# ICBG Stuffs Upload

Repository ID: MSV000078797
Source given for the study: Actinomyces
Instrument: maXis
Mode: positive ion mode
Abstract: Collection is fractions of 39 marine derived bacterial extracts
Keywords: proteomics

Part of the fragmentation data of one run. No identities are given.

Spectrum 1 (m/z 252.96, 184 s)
65.85   282 | 66.21   309 | 69.98   207 | 105.07   202 | 110.96   218
137.83   255 | 145.23   239 | 155.92   261 | 155.97   330 | 156.92   213
157.97   197 | 158.92   239 | 160.42   218 | 168.92   207 | 180.92   489
184.94   213 | 185.93   245 | 198.93   819 | 199.94   245 | 200.93   319
204.95   229 | 208.92   330 | 212.90   197 | 216.90   271 | 216.93   713
217.93   197 | 219.92   239 | 229.99   271 | 232.96   223 | 233.91   261
234.71   223 | 234.95   1000 | 234.98   282 | 235.95   314 | 248.95   223
252.95   888

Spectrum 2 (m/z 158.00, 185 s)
51.99   201 | 88.96   328 | 98.46   419 | 106.96   328 | 106.98   207
107.47   345 | 111.96   69 | 114.75   63 | 115.97   667 | 116.47   305
117.03   132 | 117.13   253 | 117.62   115 | 124.98   356 | 133.98   1000
134.48   339 | 134.94   408 | 135.05   322 | 139.95   281 | 142.19   52
142.98   253 | 152.95   178 | 155.98   276

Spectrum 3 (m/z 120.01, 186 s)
116.93   1000

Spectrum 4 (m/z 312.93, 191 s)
48.35   220 | 60.99   151 | 134.94   142 | 165.99   155 | 169.93   224
175.00   116 | 178.92   190 | 188.90   121 | 195.13   198 | 219.92   190
221.92   147 | 228.89   276 | 231.93   254 | 238.89   185 | 241.87   224
244.93   108 | 247.92   168 | 250.95   203 | 252.90   142 | 257.02   211
258.91   371 | 259.91   147 | 260.90   198 | 276.91   332 | 277.90   151
278.91   190 | 278.94   203 | 281.89   203 | 286.89   177 | 286.93   159
291.40   241 | 294.92   1000 | 295.90   164 | 296.91   181 | 312.92   172
313.04   99

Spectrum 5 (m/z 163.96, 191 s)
61.25   297 | 70.60   230 | 97.96   635 | 99.43   61 | 106.96   527
107.96   324 | 115.97   372 | 120.36   108 | 122.94   236 | 124.97   243
133.98   1000 | 134.94   344 | 134.96   351 | 142.99   203 | 145.95   365
156.98   331 | 163.96   372

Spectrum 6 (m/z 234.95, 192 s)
54.08   389 | 74.64   362 | 78.63   322 | 81.52   322 | 88.95   416
90.64   396 | 95.08   349 | 101.95   309 | 101.96   369 | 118.94   362
119.00   322 | 122.95   356 | 133.98   329 | 138.96   322 | 152.95   309
156.98   329 | 159.35   409 | 163.95   342 | 164.41   429 | 166.80   456
168.93   383 | 178.92   530 | 182.90   416 | 188.12   335 | 190.39   443
194.93   322 | 198.93   1000 | 199.93   618 | 200.93   322 | 201.94   315
210.91   335 | 213.94   329 | 216.95   423 | 217.94   362 | 218.95   376
234.95   383

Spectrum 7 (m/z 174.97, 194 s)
49.81   285 | 64.25   227 | 88.95   297 | 90.38   233 | 96.70   279
97.96   285 | 106.97   349 | 107.00   250 | 107.90   285 | 108.55   308
115.97   273 | 116.93   244 | 118.93   267 | 120.94   314 | 120.95   413
128.94   372 | 128.96   250 | 129.46   355 | 132.00   244 | 132.96   355
133.98   267 | 134.95   320 | 136.93   256 | 138.95   483 | 154.99   285
156.96   913 | 157.96   256 | 158.95   267 | 158.97   616 | 158.99   262
162.97   291 | 164.96   349 | 165.99   302 | 168.92   360 | 172.96   267
174.97   1000

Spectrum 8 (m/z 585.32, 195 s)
203.14   319 | 241.11   450 | 242.12   306 | 250.99   300 | 277.82   281
279.09   262 | 294.14   250 | 300.10   238 | 303.13   319 | 322.85   238
323.14   288 | 340.10   244 | 351.17   244 | 355.19   262 | 368.18   1000
382.40   250 | 386.22   269 | 394.18   256 | 397.33   419 | 420.15   531
425.18   238 | 425.21   269 | 426.20   394 | 439.21   425 | 449.24   281
466.81   250 | 467.20   294 | 467.85   350 | 468.22   337 | 469.21   244
476.86   300 | 485.78   262 | 532.30   262 | 567.31   244 | 569.27   262
585.31   900

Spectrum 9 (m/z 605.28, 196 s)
119.92   296 | 122.41   276 | 135.98   263 | 147.10   257 | 150.10   290
189.91   335 | 206.02   592 | 232.18   296 | 246.03   362 | 263.09   296
269.10   257 | 282.07   421 | 325.12   296 | 347.16   290 | 354.71   296
377.43   296 | 378.21   250 | 387.13   276 | 394.20   375 | 405.15   540
408.14   296 | 417.14   290 | 422.17   270 | 433.15   303 | 452.80   309
473.74   421 | 483.90   415 | 485.84   263 | 487.16   290 | 520.17   263
521.21   342 | 559.25   257 | 561.29   290 | 589.28   309 | 602.91   382
605.28   1000

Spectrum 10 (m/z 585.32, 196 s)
213.08   99 | 224.09   108 | 241.11   186 | 242.11   175 | 257.11   113
282.10   100 | 285.11   321 | 286.11   108 | 300.11   335 | 303.11   232
343.18   111 | 367.18   156 | 368.17   600 | 369.18   207 | 384.12   131
385.20   462 | 386.18   95 | 387.20   124 | 407.19   164 | 411.18   139
419.27   95 | 420.77   108 | 425.20   266 | 439.22   113 | 449.20   124
451.25   111 | 464.20   110 | 467.21   582 | 468.20   185 | 528.48   102
549.30   122 | 550.29   130 | 567.30   216 | 568.29   116 | 569.31   94
585.32   1000

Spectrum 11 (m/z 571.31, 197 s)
78.98   219 | 97.90   232 | 186.08   163 | 206.16   146 | 211.07   171
241.12   309 | 257.11   224 | 284.11   187 | 285.10   285 | 300.10   146
301.10   281 | 306.13   179 | 312.11   167 | 323.15   199 | 324.16   183
324.88   219 | 350.15   211 | 367.19   179 | 368.18   358 | 383.20   187
385.08   167 | 385.20   224 | 386.24   150 | 390.16   163 | 409.39   163
430.19   150 | 439.21   533 | 440.78   276 | 449.17   163 | 454.07   154
466.23   179 | 467.21   496 | 508.26   154 | 554.27   199 | 555.29   224
571.30   1000

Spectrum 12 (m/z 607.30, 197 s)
108.88   113 | 158.12   184 | 181.04   115 | 182.00   113 | 194.03   138
210.05   113 | 244.05   113 | 245.04   141 | 275.05   113 | 277.03   113
280.12   115 | 287.51   120 | 293.07   113 | 325.09   182 | 340.11   133
352.10   113 | 368.18   159 | 376.12   135 | 385.13   125 | 388.61   110
396.32   120 | 397.19   133 | 405.16   159 | 423.29   138 | 424.03   130
451.16   128 | 459.21   107 | 489.22   110 | 508.19   153 | 509.29   115
532.26   113 | 549.08   123 | 561.30   141 | 578.80   125 | 605.29   297
607.30   1000

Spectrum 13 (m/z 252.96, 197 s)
45.11   195 | 50.91   199 | 55.02   184 | 70.19   211 | 93.31   188
98.00   160 | 100.04   191 | 101.62   172 | 102.09   164 | 128.39   168
129.46   176 | 135.09   160 | 138.09   211 | 147.22   176 | 151.04   156
160.31   160 | 160.91   156 | 168.93   207 | 178.47   219 | 180.92   168
198.93   570 | 200.93   211 | 201.13   180 | 201.91   160 | 203.39   188
208.93   195 | 212.92   168 | 213.93   180 | 214.53   191 | 216.94   406
232.96   164 | 234.95   1000 | 235.95   156 | 236.95   289 | 239.93   164
252.96   262

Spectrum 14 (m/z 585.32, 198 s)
203.10   95 | 241.11   206 | 242.11   102 | 257.11   74 | 258.10   80
282.10   88 | 285.10   187 | 299.11   71 | 300.12   141 | 303.11   115
342.13   89 | 364.19   71 | 368.18   669 | 369.18   241 | 378.19   72
385.20   535 | 386.20   178 | 407.19   93 | 411.18   72 | 421.22   78
424.22   82 | 425.20   345 | 439.21   331 | 449.19   100 | 467.21   449
468.21   102 | 482.22   133 | 525.31   75 | 531.27   72 | 532.27   126
539.32   173 | 549.29   72 | 550.29   94 | 567.30   90 | 568.29   73
585.32   1000

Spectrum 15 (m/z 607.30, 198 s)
57.76   127 | 146.07   100 | 154.10   93 | 168.10   112 | 170.06   98
177.71   95 | 212.99   103 | 233.65   139 | 251.06   93 | 253.99   98
267.08   132 | 276.06   130 | 329.15   108 | 337.92   103 | 339.10   105
365.20   103 | 377.18   135 | 379.12   110 | 380.10   139 | 393.16   98
459.18   100 | 471.19   112 | 476.16   103 | 483.80   120 | 489.18   176
490.28   95 | 503.30   105 | 507.19   93 | 507.23   271 | 508.20   169
543.74   125 | 544.73   108 | 557.75   135 | 579.30   98 | 600.55   132
607.30   1000

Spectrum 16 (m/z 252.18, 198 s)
63.24   176 | 78.62   220 | 83.18   234 | 96.11   181 | 100.04   176
103.03   198 | 111.15   211 | 138.96   225 | 149.90   172 | 150.96   198
152.79   198 | 154.95   176 | 159.93   198 | 172.06   172 | 174.99   238
181.91   264 | 181.94   189 | 185.93   189 | 187.14   189 | 194.95   207
195.91   238 | 198.65   242 | 198.93   203 | 200.91   220 | 203.95   335
204.94   203 | 208.88   238 | 208.93   211 | 216.94   520 | 217.93   207
218.92   203 | 232.97   194 | 234.72   185 | 234.95   1000 | 235.95   216
236.93   238

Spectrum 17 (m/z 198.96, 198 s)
72.06   85 | 76.03   88 | 78.09   136 | 99.42   122 | 101.39   105
104.96   170 | 113.13   156 | 116.94   129 | 120.95   180 | 120.97   126
121.95   126 | 122.95   422 | 127.90   160 | 134.94   126 | 134.96   116
138.96   231 | 140.96   527 | 140.98   156 | 142.97   163 | 146.44   187
149.95   163 | 152.96   204 | 153.45   173 | 156.97   340 | 157.05   109
157.96   167 | 158.97   156 | 169.92   112 | 174.97   1000 | 175.97   122
176.98   105 | 178.01   194 | 178.98   109 | 180.91   122 | 192.98   163
194.92   269

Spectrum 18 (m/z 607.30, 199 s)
77.93   406 | 162.08   224 | 174.03   279 | 223.06   236 | 232.62   279
236.65   285 | 247.44   321 | 277.16   230 | 296.10   230 | 307.09   242
324.17   352 | 325.09   236 | 379.85   345 | 381.40   273 | 387.15   242
396.86   242 | 401.16   267 | 425.21   242 | 432.18   309 | 449.20   230
450.50   394 | 451.10   273 | 451.23   285 | 451.84   291 | 492.47   255
494.46   273 | 506.22   273 | 524.27   242 | 525.77   418 | 540.78   224
558.28   291 | 561.31   309 | 561.42   267 | 589.29   242 | 605.30   236
607.30   1000

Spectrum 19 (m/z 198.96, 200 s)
50.56   441 | 53.46   271 | 68.36   305 | 69.75   254 | 76.47   356
81.08   305 | 82.35   254 | 92.80   373 | 100.66   381 | 100.93   373
114.95   432 | 115.86   305 | 116.93   517 | 117.93   441 | 119.97   381
120.95   517 | 122.95   365 | 126.02   331 | 130.90   347 | 134.68   339
135.44   415 | 138.95   992 | 139.95   441 | 140.96   1000 | 141.95   271
146.02   313 | 152.96   288 | 157.96   449 | 158.96   415 | 158.99   365
169.07   390 | 170.98   313 | 171.96   559 | 174.98   788 | 175.97   525
176.98   602

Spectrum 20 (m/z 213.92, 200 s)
61.03   294 | 72.98   156 | 88.95   289 | 92.67   185 | 97.73   190
97.96   223 | 99.95   232 | 106.96   218 | 113.60   218 | 115.97   407
124.07   175 | 124.97   1000 | 125.08   118 | 125.48   265 | 132.92   142
133.98   213 | 134.48   261 | 134.94   213 | 138.96   204 | 140.97   123
142.98   90 | 144.48   261 | 146.92   180 | 154.95   90 | 156.05   109
156.97   246 | 167.05   185 | 174.97   152 | 180.90   104 | 180.92   114
180.94   123 | 183.91   142 | 184.94   133 | 194.91   156 | 200.95   261
202.95   161

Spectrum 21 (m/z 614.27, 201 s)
129.99   401 | 138.70   250 | 169.45   260 | 174.03   255 | 183.12   297
197.04   321 | 215.08   283 | 225.03   373 | 226.02   255 | 227.06   274
241.07   283 | 242.03   288 | 242.07   340 | 243.04   316 | 254.07   599
255.03   401 | 272.07   250 | 280.07   335 | 283.07   264 | 287.08   321
292.12   245 | 308.11   245 | 313.07   307 | 315.07   425 | 322.12   255
324.13   302 | 334.09   264 | 340.12   415 | 363.62   335 | 414.16   514
415.16   307 | 496.16   255 | 514.18   363 | 569.26   274 | 612.27   288
614.27   1000

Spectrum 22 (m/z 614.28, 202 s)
115.96   194 | 167.12   207 | 181.01   187 | 181.44   187 | 182.03   199
186.02   240 | 196.01   192 | 198.02   187 | 201.00   220 | 211.05   189
213.03   253 | 215.01   284 | 226.03   248 | 242.04   199 | 251.04   189
254.07   274 | 255.08   240 | 255.09   302 | 269.06   304 | 270.05   310
271.08   238 | 280.07   192 | 287.07   210 | 288.08   205 | 299.06   220
306.09   194 | 316.06   207 | 336.10   215 | 379.15   240 | 397.13   320
414.15   414 | 415.15   205 | 496.16   281 | 513.19   217 | 596.25   269
614.27   1000

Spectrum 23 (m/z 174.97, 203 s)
55.19   274 | 56.24   437 | 60.45   230 | 86.63   252 | 97.43   370
101.29   437 | 104.96   244 | 110.26   304 | 116.93   215 | 120.94   133
120.96   259 | 121.57   119 | 121.94   430 | 122.95   193 | 123.76   326
132.01   326 | 132.22   111 | 134.93   281 | 134.98   178 | 138.95   978
139.95   296 | 140.95   319 | 141.96   311 | 145.93   393 | 156.12   378
156.96   1000 | 157.34   67 | 158.97   319 | 174.97   689

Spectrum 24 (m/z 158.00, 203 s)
57.27   241 | 88.95   265 | 96.77   148 | 97.96   271 | 106.96   525
107.47   327 | 108.46   235 | 115.97   340 | 116.93   759 | 116.97   259
120.94   253 | 124.97   290 | 125.99   414 | 133.98   926 | 134.00   358
134.47   216 | 134.62   56 | 135.18   86 | 137.33   111 | 140.51   358
142.98   1000 | 145.48   235 | 152.96   309 | 157.97   265

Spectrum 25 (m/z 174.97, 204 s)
78.25   168 | 101.61   147 | 103.05   193 | 116.93   210 | 117.57   63
118.92   181 | 122.94   231 | 125.47   88 | 131.98   210 | 132.39   46
134.94   349 | 136.93   164 | 137.66   109 | 138.96   219 | 139.96   198
140.75   34 | 140.80   84 | 141.07   193 | 142.41   248 | 142.98   101
148.94   168 | 149.90   134 | 152.75   109 | 156.96   1000 | 157.83   248
157.96   319 | 158.96   139 | 174.97   235

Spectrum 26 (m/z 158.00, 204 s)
72.00   510 | 88.95   423 | 89.95   423 | 95.08   510 | 97.96   394
106.97   1000 | 106.99   510 | 115.97   336 | 116.93   586 | 119.96   231
124.97   471 | 125.48   625 | 130.07   375 | 133.98   798 | 134.47   500
134.94   404 | 135.08   135 | 135.89   125 | 136.19   240 | 136.45   279
138.95   548

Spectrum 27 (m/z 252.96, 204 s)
49.10   212 | 63.85   216 | 71.26   170 | 73.30   208 | 79.25   245
104.40   187 | 108.03   216 | 116.94   237 | 137.50   170 | 172.33   216
176.90   216 | 178.10   178 | 180.92   216 | 180.97   170 | 183.10   183
183.91   369 | 184.25   166 | 185.93   237 | 186.93   183 | 195.43   187
196.97   191 | 198.93   1000 | 199.93   336 | 200.93   299 | 200.95   183
201.94   208 | 208.92   286 | 210.94   257 | 216.94   568 | 217.93   320
218.94   195 | 219.94   174 | 234.95   651 | 236.95   241 | 252.95   174
252.98   286

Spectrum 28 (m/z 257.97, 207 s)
81.52   250 | 106.97   379 | 118.64   286 | 124.98   114 | 130.06   379
133.91   207 | 134.94   250 | 168.92   157 | 198.92   336 | 199.94   322
200.92   1000 | 201.00   50 | 203.92   414 | 208.93   286 | 214.95   171
216.94   322 | 218.93   164 | 219.94   300 | 230.93   243 | 234.94   593
250.94   250 | 252.90   193 | 252.94   379 | 254.95   571

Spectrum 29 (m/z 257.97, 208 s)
60.74   443 | 65.04   371 | 82.89   402 | 99.33   443 | 100.97   320
107.44   557 | 120.98   516 | 133.98   711 | 140.93   557 | 152.16   268
157.29   443 | 158.93   320 | 173.93   412 | 174.94   186 | 194.90   258
198.93   1000 | 199.28   134 | 200.53   175 | 200.88   299 | 200.92   536
203.92   351 | 210.88   536 | 214.92   392 | 215.74   351 | 216.93   402
217.07   443 | 217.93   392 | 218.94   557 | 230.71   392 | 234.95   732
236.94   474 | 237.91   340 | 238.91   381 | 238.95   340 | 252.95   309
255.96   557

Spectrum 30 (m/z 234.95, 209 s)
55.79   306 | 76.95   199 | 98.06   272 | 110.07   325 | 138.41   199
138.96   204 | 139.00   214 | 140.96   219 | 142.97   248 | 150.91   199
152.96   204 | 155.99   209 | 160.92   243 | 164.93   257 | 165.90   223
167.93   194 | 168.93   219 | 168.98   252 | 170.97   219 | 173.93   194
176.27   252 | 178.92   194 | 180.92   252 | 182.92   277 | 185.93   223
193.95   219 | 194.95   199 | 198.93   878 | 199.92   403 | 203.08   272
207.93   267 | 209.93   262 | 216.91   219 | 216.94   466 | 230.93   233
234.95   1000

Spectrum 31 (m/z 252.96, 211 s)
96.98   148 | 99.99   128 | 104.96   128 | 120.08   176 | 120.20   186
138.96   138 | 149.91   135 | 158.92   145 | 159.11   152 | 160.51   176
170.96   145 | 178.40   152 | 180.92   203 | 194.91   128 | 196.90   141
198.92   524 | 199.91   135 | 200.97   179 | 203.91   159 | 204.21   159
208.94   466 | 209.95   145 | 216.94   383 | 217.94   190 | 218.95   331
220.91   197 | 234.95   1000 | 234.99   200 | 235.93   186 | 236.87   152
236.97   183 | 237.12   148 | 238.91   169 | 239.94   190 | 241.92   152
252.96   248

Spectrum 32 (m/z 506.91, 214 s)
106.99   125 | 110.07   350 | 125.07   176 | 128.07   154 | 131.08   158
140.07   172 | 143.08   589 | 143.12   421 | 145.09   213 | 146.10   130
156.08   417 | 167.10   186 | 171.08   1000 | 171.12   144 | 173.09   178
173.63   142 | 174.10   134 | 185.73   150 | 188.10   178 | 195.09   164
209.13   182 | 213.10   516 | 215.09   128 | 227.11   154 | 244.13   233
254.11   520 | 272.12   358 | 283.14   174 | 292.14   176 | 297.16   130
318.11   223 | 357.20   166 | 398.20   281 | 400.18   241 | 410.82   136
485.27   148

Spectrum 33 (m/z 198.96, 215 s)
53.55   238 | 56.05   218 | 76.74   176 | 85.01   218 | 101.95   199
102.43   207 | 105.08   176 | 110.05   192 | 116.00   195 | 116.93   192
120.95   398 | 121.95   333 | 122.74   192 | 122.95   192 | 129.71   157
134.94   647 | 138.41   176 | 138.66   199 | 138.95   1000 | 140.96   330
152.95   176 | 156.96   276 | 156.98   452 | 157.95   176 | 158.97   697
159.65   161 | 159.92   169 | 159.97   176 | 162.94   188 | 174.97   678
175.97   283 | 176.98   257 | 177.91   161 | 177.94   172 | 194.91   169
197.00   161

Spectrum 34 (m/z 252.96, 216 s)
81.40   204 | 101.95   128 | 104.80   143 | 120.95   174 | 122.31   174
127.78   185 | 138.97   128 | 140.07   143 | 141.18   215 | 147.83   158
153.86   140 | 156.48   155 | 156.97   181 | 163.94   147 | 180.92   185
183.06   211 | 185.93   136 | 186.93   196 | 196.93   238 | 198.93   1000
199.93   170 | 200.92   143 | 200.97   136 | 216.94   849 | 218.95   260
227.12   132 | 232.43   185 | 234.95   879 | 235.93   132 | 235.96   128
236.90   147 | 236.95   321 | 237.01   166 | 238.57   140 | 240.43   196
252.95   147

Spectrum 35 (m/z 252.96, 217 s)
47.65   279 | 83.34   209 | 109.80   188 | 120.96   234 | 133.91   172
138.96   229 | 149.21   152 | 150.01   160 | 150.18   221 | 158.93   184
161.78   172 | 164.52   188 | 165.91   176 | 170.95   201 | 180.92   172
180.95   180 | 194.91   238 | 198.93   496 | 199.92   188 | 200.92   221
208.92   221 | 216.94   873 | 217.94   197 | 219.32   213 | 221.93   156
230.94   205 | 231.93   184 | 234.76   164 | 234.95   1000 | 235.96   164
236.94   152 | 238.04   176 | 239.94   176 | 240.04   209 | 249.93   168
252.96   172

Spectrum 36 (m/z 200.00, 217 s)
45.35   281 | 49.31   207 | 57.09   171 | 92.11   159 | 98.33   207
98.72   128 | 105.83   183 | 115.97   317 | 120.95   274 | 122.95   616
123.44   219 | 138.60   268 | 138.96   500 | 139.19   183 | 139.94   177
140.96   634 | 150.91   219 | 150.95   305 | 153.95   195 | 155.92   244
156.96   1000 | 156.99   457 | 157.82   134 | 157.96   238 | 158.83   311
158.96   213 | 159.99   232 | 162.95   171 | 166.96   219 | 170.97   323
174.97   408 | 175.97   329 | 176.98   817 | 177.01   250 | 191.94   293
192.98   299

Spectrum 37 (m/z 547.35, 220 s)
70.20   263 | 84.14   292 | 93.56   298 | 100.04   240 | 102.09   228
123.09   339 | 130.09   1000 | 131.09   298 | 145.11   199 | 170.08   275
187.11   637 | 187.13   327 | 201.12   836 | 202.13   339 | 227.14   222
229.12   731 | 229.16   257 | 230.12   228 | 243.13   322 | 244.14   304
298.17   240 | 305.23   234 | 306.22   216 | 315.87   199 | 319.24   199
320.24   333 | 364.31   240 | 368.87   287 | 386.76   269 | 426.87   269
429.22   216 | 432.85   216 | 490.81   351 | 501.87   222 | 545.44   193
547.40   228

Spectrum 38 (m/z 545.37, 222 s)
64.63   218 | 77.50   190 | 87.02   206 | 102.09   516 | 110.10   206
117.07   194 | 127.80   190 | 128.10   439 | 129.11   194 | 138.09   198
138.10   214 | 140.06   190 | 143.08   214 | 144.10   327 | 154.08   194
154.61   194 | 201.12   1000 | 201.15   194 | 227.14   278 | 243.13   903
244.13   190 | 283.12   202 | 283.40   230 | 303.23   262 | 306.23   194
329.90   262 | 345.25   282 | 350.88   375 | 351.40   214 | 360.87   222
385.26   214 | 401.26   202 | 410.10   218 | 441.78   238 | 462.65   194
545.35   190

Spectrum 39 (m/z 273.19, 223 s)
45.27   264 | 100.04   477 | 101.93   294 | 102.09   1000 | 103.09   234
110.09   173 | 112.04   203 | 116.94   183 | 128.07   325 | 128.09   213
134.94   178 | 135.15   198 | 137.11   259 | 156.97   218 | 165.12   234
168.10   188 | 180.91   269 | 183.05   223 | 183.11   228 | 184.10   259
194.44   284 | 198.93   427 | 203.93   269 | 208.92   178 | 210.91   244
212.93   223 | 213.09   269 | 216.91   173 | 216.93   259 | 226.02   239
234.95   416 | 242.91   315 | 249.93   218 | 252.42   239 | 252.97   325
273.16   208

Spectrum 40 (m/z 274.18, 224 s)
47.45   99 | 48.53   93 | 48.60   88 | 62.12   103 | 75.76   92
84.08   95 | 97.07   105 | 100.04   208 | 100.24   95 | 100.97   116
102.09   1000 | 103.10   95 | 112.04   90 | 124.07   90 | 137.10   97
140.08   103 | 142.07   93 | 144.10   153 | 146.12   105 | 151.08   95
154.08   150 | 156.10   97 | 165.15   92 | 166.91   92 | 176.91   101
195.91   93 | 198.93   142 | 200.95   118 | 201.12   163 | 201.15   101
203.13   101 | 203.90   95 | 208.93   95 | 214.43   101 | 219.91   120
234.95   320
